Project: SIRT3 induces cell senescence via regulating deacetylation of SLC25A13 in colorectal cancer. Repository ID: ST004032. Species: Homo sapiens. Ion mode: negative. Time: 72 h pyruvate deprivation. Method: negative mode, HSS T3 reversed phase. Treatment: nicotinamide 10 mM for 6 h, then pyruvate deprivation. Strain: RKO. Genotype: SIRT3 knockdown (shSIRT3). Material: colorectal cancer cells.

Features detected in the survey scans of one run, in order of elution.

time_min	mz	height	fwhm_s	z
3.26	147.0280	1.6e6	15	-
3.26	265.9876	1.2e6	33	-
3.26	392.0735	7.4e5	37	-
3.26	411.0843	7.1e5	19	1
3.26	361.1054	5.8e5	18	-
3.26	267.9843	4.7e5	21	-
3.26	655.0636	2.5e5	47	-
3.26	306.0385	2.0e5	22	-
3.26	428.0736	1.9e5	8	-
3.28	473.0718	9.4e5	13	1
3.28	129.0174	8.8e5	8	-
3.28	293.0067	3.8e5	33	-
3.28	376.0647	2.1e5	8	-
3.28	407.1057	1.9e5	13	-
3.30	363.0334	5.8e5	18	-
3.30	634.0326	3.7e5	41	-
3.30	326.1091	3.6e5	10	-
3.30	793.0863	2.9e5	34	-
3.31	90.0258	9.1e5	26	-
3.35	137.0225	5.7e5	18	-
3.36	132.8660	1.6e6	36	-
3.36	151.0243	1.4e6	14	-
3.38	134.0453	1.9e6	24	-
3.38	344.1083	4.0e5	11	-
3.39	329.0194	4.9e5	22	-
3.39	356.9700	2.0e5	6	-
3.39	317.9644	2.0e5	10	-
3.39	242.0656	1.9e5	7	-
3.39	279.0533	1.9e5	14	-
3.41	325.9955	1.7e6	11	1
3.41	383.1208	7.0e5	9	1
3.41	523.0510	6.5e5	11	-
3.41	315.9667	5.2e5	16	-
3.41	366.9984	4.1e5	13	-
3.41	324.9877	3.9e5	14	-
3.41	461.0632	3.9e5	10	-
3.41	723.0645	2.5e5	5	-
3.41	212.0549	2.3e5	15	-
3.41	329.9913	2.0e5	7	-
3.43	424.1345	2.0e6	10	1
3.43	248.0527	1.5e6	30	1
3.43	196.0599	5.6e5	21	-
3.43	841.0636	4.8e5	10	1
3.43	370.9928	4.1e5	9	-
3.43	289.0830	3.7e5	8	-
3.43	840.0561	2.5e5	12	-
3.43	305.9380	2.2e5	29	-
3.45	374.1189	1.6e6	15	1
3.45	127.0130	1.6e6	7	-
3.45	116.0334	1.4e6	64	-
3.45	129.0538	7.0e5	130	-
3.45	524.0573	4.7e5	9	1
3.46	96.8360	5.1e5	3	-
3.46	238.0238	3.5e5	27	-
3.46	872.1220	3.1e5	35	-
3.46	198.0368	2.7e5	24	-
3.46	125.0225	2.3e5	12	-
3.48	134.0453	1.8e6	6	-
3.48	88.0385	1.0e6	29	-
3.48	300.0825	3.1e5	18	-
3.48	205.0338	2.4e5	20	-
3.51	705.9964	1.0e6	106	-
3.53	132.8659	1.4e6	11	-
3.53	161.8739	2.2e5	14	-
3.53	146.0229	2.2e5	46	-
3.53	149.0225	1.9e5	17	-
3.54	511.7901	3.4e5	65	-
3.54	362.8738	2.9e5	24	-
3.56	195.8092	2.4e6	26	-
3.56	199.8034	1.3e6	24	-
3.56	205.8382	5.2e5	17	-
3.56	201.8005	3.9e5	20	-
3.56	215.8670	3.0e5	15	-
3.56	115.9188	2.9e5	82	-
3.56	371.9196	2.7e5	31	-
3.56	451.0219	2.5e5	12	-
3.56	727.9776	2.3e5	23	-
3.56	224.8255	1.9e5	9	-
3.56	205.9343	1.9e5	27	-
3.56	252.9150	1.9e5	21	-
3.58	96.9582	1.0e6	128	-
3.58	96.8356	5.1e5	7	-
3.58	425.0684	5.1e5	25	-
3.58	422.1222	3.9e5	115	-
3.58	207.8352	3.8e5	20	-
3.58	222.8284	2.2e5	14	-
3.58	182.8949	2.1e5	13	-
3.58	172.8661	2.0e5	6	-
3.58	89.9238	1.9e5	11	-
3.59	101.0225	1.9e6	63	-
3.59	134.0453	1.7e6	7	1
3.59	258.9145	3.6e5	32	-
3.59	290.0634	3.4e5	11	-
3.61	707.9977	3.0e5	22	-
3.61	217.8641	2.8e5	20	-
3.61	451.9759	2.0e5	14	-
3.63	253.0914	3.4e5	13	-
3.63	236.0317	2.0e5	10	-
3.64	169.0601	2.1e5	15	-
3.66	203.0480	4.2e5	16	-
